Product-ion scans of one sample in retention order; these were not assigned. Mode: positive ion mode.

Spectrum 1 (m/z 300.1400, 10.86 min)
over 50%: 283.1861 | 15 to 50%: 254.3206; 282.2391 | 4 to 15%: 171.8215; 174.1755; 212.1290; 226.1663; 240.2445; 258.2899; 265.2253

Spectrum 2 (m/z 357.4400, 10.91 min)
over 50%: 357.4385 | up to 4%: 311.3134

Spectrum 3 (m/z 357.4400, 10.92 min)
over 50%: 311.3278; 339.1562 | 15 to 50%: 209.1368; 265.3237; 269.2183; 283.1671; 297.1300; 310.3587; 321.1978; 340.2233

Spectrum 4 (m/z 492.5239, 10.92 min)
over 50%: 173.0332 | 4 to 15%: 132.0067; 146.1115; 156.0067; 434.4711 | up to 4%: 114.9799

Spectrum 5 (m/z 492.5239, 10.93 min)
over 50%: 173.0107 | 15 to 50%: 146.1314; 155.9564; 433.4592; 434.4763; 447.3923; 474.3238; 475.2643 | 4 to 15%: 115.0294; 432.4790

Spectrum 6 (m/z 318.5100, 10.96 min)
over 50%: 79.1088; 125.0613 | 15 to 50%: 90.1249; 148.9403; 169.1608; 176.1553

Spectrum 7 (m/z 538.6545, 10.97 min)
over 50%: 146.1115; 206.1548 | 15 to 50%: 132.0957; 132.1180 | 4 to 15%: 131.1119; 238.1812

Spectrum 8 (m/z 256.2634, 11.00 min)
over 50%: 238.1204; 239.1971 | 15 to 50%: 196.1156; 221.1730 | 4 to 15%: 130.0407; 198.1646; 212.1716; 214.2718; 220.2622; 228.2888

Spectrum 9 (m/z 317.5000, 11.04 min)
over 50%: 95.1225 | 15 to 50%: 121.1420; 142.0868; 163.1940; 177.1887; 257.2179; 299.2355 | 4 to 15%: 143.1672; 173.1986; 249.2932

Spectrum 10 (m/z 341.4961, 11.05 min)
over 50%: 323.1678 | 15 to 50%: 74.0911; 187.0603; 209.1053; 237.1104; 253.2340; 281.1663; 283.1206; 285.2400; 299.1655

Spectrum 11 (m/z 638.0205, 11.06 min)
over 50%: 581.2407; 582.2456 | 15 to 50%: 330.2451; 393.0852; 525.1791; 526.1816 | 4 to 15%: 329.2455; 331.2507; 414.8765; 425.7977

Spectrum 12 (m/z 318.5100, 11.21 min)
over 50%: 191.1132 | 15 to 50%: 112.0433; 123.0661; 124.1175; 206.2422; 302.7670 | 4 to 15%: 125.9720; 141.8590; 315.6790

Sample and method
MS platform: LTQ Velos ETD
Method: LC-MS/MS lipidomics, positive mode
Run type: pooled QC
Study: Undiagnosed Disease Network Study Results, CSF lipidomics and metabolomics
